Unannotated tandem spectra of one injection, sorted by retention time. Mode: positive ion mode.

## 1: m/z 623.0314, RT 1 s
LARGE (above 20% of base peak): m/z 393.968 455.985 475.996 477.990 540.006 558.017 623.033
MEDIUM (5-20%): m/z 331.954 413.975 415.973

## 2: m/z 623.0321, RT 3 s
LARGE (above 20% of base peak): m/z 393.971 475.995 477.990 540.006 558.019 623.034
MEDIUM (5-20%): m/z 331.952 413.977 415.976 455.987

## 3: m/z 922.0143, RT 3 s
LARGE (above 20% of base peak): m/z 922.012
MEDIUM (5-20%): m/z 301.144
SMALL (below 5%): m/z 215.092 302.123 565.980 644.025 677.990 698.779 789.987

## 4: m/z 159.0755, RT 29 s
LARGE (above 20% of base peak): m/z 95.045 98.096 114.090
MEDIUM (5-20%): m/z 98.062 102.048 112.113

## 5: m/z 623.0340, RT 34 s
LARGE (above 20% of base peak): m/z 393.971 475.994 477.989 540.003 558.016 623.030
MEDIUM (5-20%): m/z 331.953 413.974 415.970 455.984

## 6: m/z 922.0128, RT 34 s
LARGE (above 20% of base peak): m/z 922.013
MEDIUM (5-20%): m/z 301.137
SMALL (below 5%): m/z 274.804 622.075 680.712 789.972 790.022

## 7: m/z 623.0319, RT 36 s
LARGE (above 20% of base peak): m/z 455.985 477.988 540.006 558.018 623.033
MEDIUM (5-20%): m/z 331.951 393.966 413.977 415.971 475.995

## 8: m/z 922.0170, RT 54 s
LARGE (above 20% of base peak): m/z 922.014
MEDIUM (5-20%): m/z 301.140
SMALL (below 5%): m/z 154.992 164.922 232.995 302.143 422.231 644.031 677.985 789.988

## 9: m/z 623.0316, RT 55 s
LARGE (above 20% of base peak): m/z 393.970 475.996 477.990 540.006 558.019 623.032
MEDIUM (5-20%): m/z 413.977 415.973 455.983 541.012

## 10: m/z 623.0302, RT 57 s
LARGE (above 20% of base peak): m/z 393.969 455.988 475.995 477.987 540.006 558.017 623.032
MEDIUM (5-20%): m/z 413.973 415.971 541.009

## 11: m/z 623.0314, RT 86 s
LARGE (above 20% of base peak): m/z 455.988 475.992 477.989 540.006 558.017 623.033
MEDIUM (5-20%): m/z 393.971 413.976 415.972 541.009

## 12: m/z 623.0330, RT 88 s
LARGE (above 20% of base peak): m/z 393.971 475.992 477.989 540.005 558.017 623.033
MEDIUM (5-20%): m/z 413.977 415.972 455.988 541.009

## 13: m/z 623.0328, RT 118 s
LARGE (above 20% of base peak): m/z 393.969 455.987 475.994 477.990 540.006 558.018 623.032
MEDIUM (5-20%): m/z 413.975 415.973 541.012

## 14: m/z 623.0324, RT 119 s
LARGE (above 20% of base peak): m/z 393.970 455.987 475.992 477.990 540.006 558.018 623.032
MEDIUM (5-20%): m/z 413.978 415.973 541.012

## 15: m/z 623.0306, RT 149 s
LARGE (above 20% of base peak): m/z 393.970 455.987 475.996 477.990 540.007 558.019 623.033
MEDIUM (5-20%): m/z 331.954 413.978 415.976

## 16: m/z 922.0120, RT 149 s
LARGE (above 20% of base peak): m/z 301.074 922.016
SMALL (below 5%): m/z 188.069 301.117 302.079 303.074 421.245 644.000 677.979 789.997

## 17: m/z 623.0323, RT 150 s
LARGE (above 20% of base peak): m/z 393.969 455.987 475.994 477.991 540.006 558.016 623.030
MEDIUM (5-20%): m/z 413.979 415.971 541.010

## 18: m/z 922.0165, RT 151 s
LARGE (above 20% of base peak): m/z 301.070 922.013
MEDIUM (5-20%): m/z 301.145 302.076
SMALL (below 5%): m/z 303.077 565.972 644.004 677.963 789.949 790.005

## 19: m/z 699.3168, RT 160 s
LARGE (above 20% of base peak): m/z 321.141 421.227 422.233
MEDIUM (5-20%): m/z 146.980 203.043 221.054 622.037
SMALL (below 5%): m/z 301.071 322.162 421.086

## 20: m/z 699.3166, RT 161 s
LARGE (above 20% of base peak): m/z 321.139 421.225 422.231
MEDIUM (5-20%): m/z 146.984 171.143 221.056 301.071 322.144 421.129 622.049

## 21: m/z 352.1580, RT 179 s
LARGE (above 20% of base peak): m/z 254.188 255.193 272.201
MEDIUM (5-20%): m/z 149.022 254.119 272.169 273.203
SMALL (below 5%): m/z 227.111 255.112 273.119

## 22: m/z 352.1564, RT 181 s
LARGE (above 20% of base peak): m/z 149.024 254.188 255.187 272.200
MEDIUM (5-20%): m/z 229.031 273.210
SMALL (below 5%): m/z 134.062 217.097 259.112 273.115

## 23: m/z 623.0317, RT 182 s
LARGE (above 20% of base peak): m/z 393.969 475.990 477.989 540.006 558.017 623.032
MEDIUM (5-20%): m/z 331.955 413.973 415.973 455.987

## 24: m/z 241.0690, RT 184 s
LARGE (above 20% of base peak): m/z 149.023 150.028 163.040
MEDIUM (5-20%): m/z 105.036 127.014 133.032 135.042 164.036 187.033 216.983

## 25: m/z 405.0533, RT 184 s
LARGE (above 20% of base peak): m/z 163.037 225.014
MEDIUM (5-20%): m/z 149.015 164.041 169.031 199.033 217.038 226.009 243.022 255.010

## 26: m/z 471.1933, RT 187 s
LARGE (above 20% of base peak): m/z 471.197
MEDIUM (5-20%): m/z 435.226
SMALL (below 5%): m/z 113.024 123.061 146.060 165.069 184.064 257.123 365.035 435.180

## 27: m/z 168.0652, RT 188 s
LARGE (above 20% of base peak): m/z 98.968 103.056 106.033 115.003 124.109 133.013 133.064 151.021 153.003 165.012

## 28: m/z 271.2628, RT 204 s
LARGE (above 20% of base peak): m/z 106.064 109.102 117.070 125.100 149.015 153.953 159.145 166.082 167.087 217.074

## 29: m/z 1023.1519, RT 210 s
LARGE (above 20% of base peak): m/z 273.030
MEDIUM (5-20%): m/z 273.968 274.035 281.078 295.009 411.195 421.231 517.228 523.222 579.048

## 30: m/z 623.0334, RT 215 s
LARGE (above 20% of base peak): m/z 455.987 475.994 477.989 540.006 558.019 623.034
MEDIUM (5-20%): m/z 393.970 413.974 415.973 541.012

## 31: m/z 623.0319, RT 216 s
LARGE (above 20% of base peak): m/z 393.970 475.993 477.988 540.005 558.016 623.033
MEDIUM (5-20%): m/z 413.976 415.973 455.986 541.011

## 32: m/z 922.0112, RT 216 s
LARGE (above 20% of base peak): m/z 922.018
SMALL (below 5%): m/z 201.088 231.132 266.967 295.011 301.152 421.244 539.539 715.242 790.008

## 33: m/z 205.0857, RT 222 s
LARGE (above 20% of base peak): m/z 127.016 203.041
MEDIUM (5-20%): m/z 95.053 109.004 109.065 126.981 142.072 171.023 189.031 190.040

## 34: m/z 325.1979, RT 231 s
LARGE (above 20% of base peak): m/z 233.035 325.194
MEDIUM (5-20%): m/z 149.026 152.062 153.074 189.151 215.022 228.093 251.043 323.158

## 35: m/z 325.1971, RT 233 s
LARGE (above 20% of base peak): m/z 325.196
MEDIUM (5-20%): m/z 119.083 133.099 149.025 152.068 153.066 185.137 229.095 233.034 251.049

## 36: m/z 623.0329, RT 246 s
LARGE (above 20% of base peak): m/z 393.968 477.991 540.006 558.018 623.032
MEDIUM (5-20%): m/z 413.978 415.973 455.986 475.995 541.001

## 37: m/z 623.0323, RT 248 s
LARGE (above 20% of base peak): m/z 393.970 455.989 475.994 477.988 540.007 558.018 623.033
MEDIUM (5-20%): m/z 413.973 415.974 541.014

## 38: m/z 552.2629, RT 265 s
LARGE (above 20% of base peak): m/z 436.281 454.295 455.298
MEDIUM (5-20%): m/z 133.098 161.132 173.134 215.146 437.285 455.228 520.253

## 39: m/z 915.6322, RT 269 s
LARGE (above 20% of base peak): m/z 410.268 412.282 414.299 428.278 430.294 431.296 432.309 448.304 449.307 464.300

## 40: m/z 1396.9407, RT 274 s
LARGE (above 20% of base peak): m/z 430.294 448.304 466.315 467.318 931.627 932.630
MEDIUM (5-20%): m/z 412.283 431.297 449.307 933.635

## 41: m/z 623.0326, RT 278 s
LARGE (above 20% of base peak): m/z 393.970 475.995 477.991 540.007 558.018 623.034
MEDIUM (5-20%): m/z 413.976 415.976 455.990 541.010

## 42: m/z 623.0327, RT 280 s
LARGE (above 20% of base peak): m/z 393.971 455.988 475.991 477.991 540.006 558.017 623.033
MEDIUM (5-20%): m/z 331.954 413.976 541.008

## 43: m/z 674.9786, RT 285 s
LARGE (above 20% of base peak): m/z 414.298 415.302 432.308
MEDIUM (5-20%): m/z 274.273 321.258 339.266 340.269 430.293 433.312 450.320

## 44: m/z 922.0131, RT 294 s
LARGE (above 20% of base peak): m/z 922.017
MEDIUM (5-20%): m/z 414.300 470.282 472.306
SMALL (below 5%): m/z 184.076 245.080 412.284 421.234 432.333 789.987

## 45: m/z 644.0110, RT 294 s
LARGE (above 20% of base peak): m/z 321.140 421.233 422.242
MEDIUM (5-20%): m/z 146.985 203.047 213.165 221.057 322.145
SMALL (below 5%): m/z 246.949 264.258

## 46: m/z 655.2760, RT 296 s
LARGE (above 20% of base peak): m/z 655.271
SMALL (below 5%): m/z 165.084 177.049 184.080 481.327 523.231 596.227 596.262 622.034 653.322

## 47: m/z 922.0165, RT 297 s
LARGE (above 20% of base peak): m/z 922.009
MEDIUM (5-20%): m/z 414.302
SMALL (below 5%): m/z 245.075 413.323 415.290 470.299 471.263 489.303 677.965 789.982

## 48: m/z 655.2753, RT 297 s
LARGE (above 20% of base peak): m/z 165.090 655.279
MEDIUM (5-20%): m/z 431.275 622.043
SMALL (below 5%): m/z 255.197 319.216 421.235 511.333 554.202 624.222

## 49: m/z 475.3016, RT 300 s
LARGE (above 20% of base peak): m/z 472.302 473.306
MEDIUM (5-20%): m/z 454.295 455.291 475.300
SMALL (below 5%): m/z 201.164 414.299 468.221

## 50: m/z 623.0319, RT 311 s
LARGE (above 20% of base peak): m/z 393.969 475.994 477.989 540.004 558.016 623.032
MEDIUM (5-20%): m/z 413.976 415.971 455.985 541.008

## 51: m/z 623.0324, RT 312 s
LARGE (above 20% of base peak): m/z 393.970 475.995 477.988 540.005 558.015 623.031
MEDIUM (5-20%): m/z 413.977 415.973 455.984 541.008

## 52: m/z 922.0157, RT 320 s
LARGE (above 20% of base peak): m/z 472.304 922.015
MEDIUM (5-20%): m/z 305.176 414.305 473.311
SMALL (below 5%): m/z 161.130 301.067 301.128 301.158 415.311

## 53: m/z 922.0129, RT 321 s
LARGE (above 20% of base peak): m/z 472.303 922.017
SMALL (below 5%): m/z 184.072 301.058 301.144 414.270 414.309 415.305 473.240 473.312

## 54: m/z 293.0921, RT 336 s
LARGE (above 20% of base peak): m/z 153.070 233.035 251.045
MEDIUM (5-20%): m/z 95.051 152.065 175.014 252.047
SMALL (below 5%): m/z 154.072 215.028 234.040

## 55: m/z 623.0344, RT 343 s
LARGE (above 20% of base peak): m/z 393.970 475.994 477.987 540.008 558.017 623.032
MEDIUM (5-20%): m/z 331.952 413.972 415.970 455.989

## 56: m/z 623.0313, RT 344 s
LARGE (above 20% of base peak): m/z 455.988 475.994 477.990 540.005 558.015 623.031
MEDIUM (5-20%): m/z 393.973 413.978 415.971 541.009

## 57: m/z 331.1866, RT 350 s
LARGE (above 20% of base peak): m/z 223.064 225.042 226.043 299.069
MEDIUM (5-20%): m/z 207.033 224.060 227.038 276.159 283.024 299.012

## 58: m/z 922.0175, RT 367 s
LARGE (above 20% of base peak): m/z 922.022
MEDIUM (5-20%): m/z 146.980 184.077 297.090 301.141 362.764 502.325 504.346 677.951 780.533

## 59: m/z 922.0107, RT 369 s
LARGE (above 20% of base peak): m/z 922.013
MEDIUM (5-20%): m/z 146.981 184.065 421.232 478.313 575.503 778.530 789.941
SMALL (below 5%): m/z 186.076 301.132

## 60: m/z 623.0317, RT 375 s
LARGE (above 20% of base peak): m/z 393.969 455.987 475.994 477.987 540.004 558.016 623.030
MEDIUM (5-20%): m/z 331.955 413.974 415.971

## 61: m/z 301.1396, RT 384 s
LARGE (above 20% of base peak): m/z 271.083 301.140
MEDIUM (5-20%): m/z 149.049 204.139 214.981 253.073 289.087 297.054 299.063
SMALL (below 5%): m/z 178.998

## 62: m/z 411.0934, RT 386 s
LARGE (above 20% of base peak): m/z 225.043 227.039 301.058 337.201 411.091
MEDIUM (5-20%): m/z 184.073 224.059 226.042 228.040 302.061

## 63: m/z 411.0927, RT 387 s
LARGE (above 20% of base peak): m/z 225.050 226.049 227.040 411.094
MEDIUM (5-20%): m/z 169.047 223.063 228.032 301.055 302.056 337.200

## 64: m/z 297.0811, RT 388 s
LARGE (above 20% of base peak): m/z 225.044 267.000 283.030 284.027
MEDIUM (5-20%): m/z 183.137 227.019 265.022 267.999 281.050 285.023

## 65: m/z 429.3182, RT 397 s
LARGE (above 20% of base peak): m/z 429.318
MEDIUM (5-20%): m/z 105.055 113.101 121.105 124.996 159.117 255.136 337.214 339.217 339.270

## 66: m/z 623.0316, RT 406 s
LARGE (above 20% of base peak): m/z 331.955 393.970 415.977 475.991 477.989 540.007 558.015 623.031
MEDIUM (5-20%): m/z 351.956 455.986

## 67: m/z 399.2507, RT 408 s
LARGE (above 20% of base peak): m/z 163.016 184.073 319.193 337.202 338.207
MEDIUM (5-20%): m/z 181.026 199.071 331.219 339.216 355.214

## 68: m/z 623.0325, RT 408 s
LARGE (above 20% of base peak): m/z 393.971 477.988 540.007 558.016 623.032
MEDIUM (5-20%): m/z 331.949 413.978 415.972 455.987 475.993

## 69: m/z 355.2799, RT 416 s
LARGE (above 20% of base peak): m/z 184.074 355.280
MEDIUM (5-20%): m/z 149.021 265.278 303.183 337.162
SMALL (below 5%): m/z 225.119 251.094 264.251 264.278

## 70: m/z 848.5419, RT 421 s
LARGE (above 20% of base peak): m/z 146.984 184.072 575.499 597.487 721.480 780.557 781.547 782.555
MEDIUM (5-20%): m/z 598.486 722.474

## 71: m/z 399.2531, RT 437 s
LARGE (above 20% of base peak): m/z 184.071 337.204 338.203
MEDIUM (5-20%): m/z 125.000 163.013 199.072 264.263 319.190 331.212 355.205

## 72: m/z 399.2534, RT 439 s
LARGE (above 20% of base peak): m/z 163.013 184.074 331.211 337.206
MEDIUM (5-20%): m/z 124.996 199.073 264.262 319.190 338.205 339.216

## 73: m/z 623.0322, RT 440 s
LARGE (above 20% of base peak): m/z 331.952 393.965 475.998 477.989 540.006 558.019 623.031
MEDIUM (5-20%): m/z 413.971 415.970 455.991

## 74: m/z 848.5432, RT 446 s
LARGE (above 20% of base peak): m/z 146.982 184.073 575.506 597.483 598.483 721.471 722.487 780.549 781.554
MEDIUM (5-20%): m/z 597.425

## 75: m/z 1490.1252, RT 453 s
LARGE (above 20% of base peak): m/z 184.073 732.554 758.570 759.574 1490.128
MEDIUM (5-20%): m/z 185.075 731.606 733.551 734.563 760.581

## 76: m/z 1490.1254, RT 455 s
LARGE (above 20% of base peak): m/z 184.073 732.553 758.568 759.568 1490.130
MEDIUM (5-20%): m/z 185.076 731.598 733.554 760.584
SMALL (below 5%): m/z 734.577

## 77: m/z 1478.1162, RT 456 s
LARGE (above 20% of base peak): m/z 184.073 720.551 758.570 759.570
MEDIUM (5-20%): m/z 721.553 722.563 732.561 760.578 780.552 781.554

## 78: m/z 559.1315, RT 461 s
LARGE (above 20% of base peak): m/z 559.131
MEDIUM (5-20%): m/z 225.051
SMALL (below 5%): m/z 227.050 285.016 287.005 299.062 300.060 301.062 357.067 358.061

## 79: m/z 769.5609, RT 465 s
LARGE (above 20% of base peak): m/z 184.073
MEDIUM (5-20%): m/z 146.982 185.076 597.483 709.476 758.568
SMALL (below 5%): m/z 585.484 721.476 759.571 769.556

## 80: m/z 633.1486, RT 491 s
LARGE (above 20% of base peak): m/z 633.148
MEDIUM (5-20%): m/z 264.266
SMALL (below 5%): m/z 227.040 299.061 301.055 302.048 355.060 356.077 357.065 361.026

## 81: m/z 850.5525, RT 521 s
LARGE (above 20% of base peak): m/z 146.982 184.074 599.494 600.506 723.494 724.504 782.564 783.568
MEDIUM (5-20%): m/z 577.508 784.569

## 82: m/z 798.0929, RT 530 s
LARGE (above 20% of base peak): m/z 184.073
MEDIUM (5-20%): m/z 146.981 185.077 625.517 723.494 749.513 782.566 783.571 786.596
SMALL (below 5%): m/z 795.569

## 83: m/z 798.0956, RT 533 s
LARGE (above 20% of base peak): m/z 184.073
MEDIUM (5-20%): m/z 146.980 599.499 625.511 723.493 749.510 782.567 783.567 786.601
SMALL (below 5%): m/z 795.581

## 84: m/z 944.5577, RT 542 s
LARGE (above 20% of base peak): m/z 146.976 625.510 749.515 808.577 809.581
MEDIUM (5-20%): m/z 164.993 603.533 626.527 750.501 810.595

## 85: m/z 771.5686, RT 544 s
LARGE (above 20% of base peak): m/z 184.072
MEDIUM (5-20%): m/z 146.981 711.491 760.587
SMALL (below 5%): m/z 185.074 587.499 629.547 709.470 768.539 771.560

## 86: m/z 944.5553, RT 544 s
LARGE (above 20% of base peak): m/z 146.981 625.512 749.505 808.578 809.582
MEDIUM (5-20%): m/z 603.523 626.517 750.473 750.508 810.582

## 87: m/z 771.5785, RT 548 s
LARGE (above 20% of base peak): m/z 184.073
MEDIUM (5-20%): m/z 146.981
SMALL (below 5%): m/z 185.077 587.496 599.489 629.552 711.486 712.502 731.500 760.580

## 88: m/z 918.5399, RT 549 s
LARGE (above 20% of base peak): m/z 146.982 599.503 600.501 723.482 782.572 783.545 783.580
MEDIUM (5-20%): m/z 577.507 724.489 783.452

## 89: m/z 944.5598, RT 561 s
LARGE (above 20% of base peak): m/z 146.982 625.517 749.516 808.584 809.593
MEDIUM (5-20%): m/z 603.538 604.533 626.514 750.521 810.589

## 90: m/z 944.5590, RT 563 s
LARGE (above 20% of base peak): m/z 146.980 625.517 626.519 749.514 750.513 808.576 809.592
MEDIUM (5-20%): m/z 603.528 751.521 810.587

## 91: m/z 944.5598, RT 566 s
LARGE (above 20% of base peak): m/z 146.983 625.513 749.509 808.584 809.587
MEDIUM (5-20%): m/z 603.539 604.533 626.532 750.518 810.595

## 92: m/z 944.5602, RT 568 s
LARGE (above 20% of base peak): m/z 146.981 625.513 626.515 749.511 808.585 809.583
MEDIUM (5-20%): m/z 226.946 603.535 750.511 810.584

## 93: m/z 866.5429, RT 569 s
LARGE (above 20% of base peak): m/z 146.982 625.518 626.520 749.507 750.508 808.587 809.598 810.598
MEDIUM (5-20%): m/z 421.222 603.545

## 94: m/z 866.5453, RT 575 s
LARGE (above 20% of base peak): m/z 146.983 603.532 625.515 626.519 749.508 750.503 808.589 809.576
MEDIUM (5-20%): m/z 216.919 604.547

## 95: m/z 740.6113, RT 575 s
LARGE (above 20% of base peak): m/z 672.626 673.626
MEDIUM (5-20%): m/z 184.076 672.518 674.636
SMALL (below 5%): m/z 146.985 559.473 675.638 683.470 737.478

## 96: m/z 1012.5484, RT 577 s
LARGE (above 20% of base peak): m/z 146.982 625.513 749.501 808.580 809.580
MEDIUM (5-20%): m/z 226.946 359.138 626.520 750.519 810.593

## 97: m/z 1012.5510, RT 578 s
LARGE (above 20% of base peak): m/z 146.982 226.952 749.510 808.591 809.590
MEDIUM (5-20%): m/z 625.520 626.521 750.517 809.513 810.587

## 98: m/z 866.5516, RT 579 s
LARGE (above 20% of base peak): m/z 146.980 216.925 603.534 625.517 749.511 808.586 809.588
MEDIUM (5-20%): m/z 626.533 751.508 810.599

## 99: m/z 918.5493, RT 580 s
LARGE (above 20% of base peak): m/z 146.982 599.506 723.499 782.570 783.577
MEDIUM (5-20%): m/z 577.517 599.443 600.495 724.506 808.587

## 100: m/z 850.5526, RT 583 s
LARGE (above 20% of base peak): m/z 146.981 577.502 599.500 723.490 724.492 782.566 783.568
MEDIUM (5-20%): m/z 600.503 782.418 784.573

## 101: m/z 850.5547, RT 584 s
LARGE (above 20% of base peak): m/z 146.982 577.523 599.500 723.495 782.567 783.574
MEDIUM (5-20%): m/z 600.486 724.492 783.507 784.583

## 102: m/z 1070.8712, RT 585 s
LARGE (above 20% of base peak): m/z 421.231
MEDIUM (5-20%): m/z 422.231 808.581 809.589
SMALL (below 5%): m/z 146.981 321.146 421.116 749.521 750.515 782.575

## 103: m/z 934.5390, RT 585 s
LARGE (above 20% of base peak): m/z 146.982 216.922 625.515 749.500 750.497 808.581 809.583 931.233 932.239
MEDIUM (5-20%): m/z 782.572

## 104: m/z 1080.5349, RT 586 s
LARGE (above 20% of base peak): m/z 421.228 749.515 808.586 809.581
MEDIUM (5-20%): m/z 146.985 226.947 625.520 750.514 809.511 810.584

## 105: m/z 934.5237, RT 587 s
LARGE (above 20% of base peak): m/z 146.982 625.513 749.517 808.586 809.587 930.233 931.232 932.150 932.229
MEDIUM (5-20%): m/z 809.540

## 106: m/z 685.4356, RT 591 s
LARGE (above 20% of base peak): m/z 685.436

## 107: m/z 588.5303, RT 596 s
LARGE (above 20% of base peak): m/z 588.531
SMALL (below 5%): m/z 449.349

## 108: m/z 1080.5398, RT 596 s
LARGE (above 20% of base peak): m/z 421.230
MEDIUM (5-20%): m/z 422.235 808.583 809.589
SMALL (below 5%): m/z 321.142 749.508 810.596

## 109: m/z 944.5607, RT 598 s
LARGE (above 20% of base peak): m/z 146.981 625.519 626.523 749.514 808.586 809.583
MEDIUM (5-20%): m/z 603.530 750.508 751.528 810.585

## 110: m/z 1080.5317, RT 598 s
LARGE (above 20% of base peak): m/z 421.231 808.582
MEDIUM (5-20%): m/z 422.235 809.586 810.596
SMALL (below 5%): m/z 146.982 321.142 625.510 749.518 750.526

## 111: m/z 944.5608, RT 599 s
LARGE (above 20% of base peak): m/z 146.981 625.517 749.507 750.517 808.584 809.588
MEDIUM (5-20%): m/z 603.524 626.516 751.511 810.587

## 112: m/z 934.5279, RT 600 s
LARGE (above 20% of base peak): m/z 146.983 625.510 626.527 749.508 808.583 809.594 810.591
MEDIUM (5-20%): m/z 421.234 724.495 782.584

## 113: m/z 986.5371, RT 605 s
LARGE (above 20% of base peak): m/z 146.981 421.226 599.492 723.472 723.507 782.573 783.514 783.574 808.589
MEDIUM (5-20%): m/z 850.566

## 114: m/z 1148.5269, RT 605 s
LARGE (above 20% of base peak): m/z 808.582 809.586
MEDIUM (5-20%): m/z 146.976 625.506 749.518 782.552 808.481 810.587 811.584 876.578

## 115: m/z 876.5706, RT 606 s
LARGE (above 20% of base peak): m/z 146.981 603.534 625.514 626.519 749.512 750.509 808.582 809.586
MEDIUM (5-20%): m/z 751.523 810.597

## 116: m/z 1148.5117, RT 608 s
LARGE (above 20% of base peak): m/z 808.588 809.584
MEDIUM (5-20%): m/z 184.079 749.485 750.505 782.571 808.433 809.483 810.593 876.582

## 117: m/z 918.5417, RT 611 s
LARGE (above 20% of base peak): m/z 146.982 599.492 723.494 782.573 783.572
MEDIUM (5-20%): m/z 577.521 600.502 724.504 784.569 808.597

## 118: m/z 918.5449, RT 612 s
LARGE (above 20% of base peak): m/z 146.983 599.484 723.496 724.503 782.508 782.562 783.575 784.557
MEDIUM (5-20%): m/z 600.501 848.672

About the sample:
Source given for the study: animalia
MS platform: maXis
Preparation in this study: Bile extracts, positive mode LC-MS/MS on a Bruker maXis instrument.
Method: positive mode LC-MS/MS, maXis
Material: bile
Title: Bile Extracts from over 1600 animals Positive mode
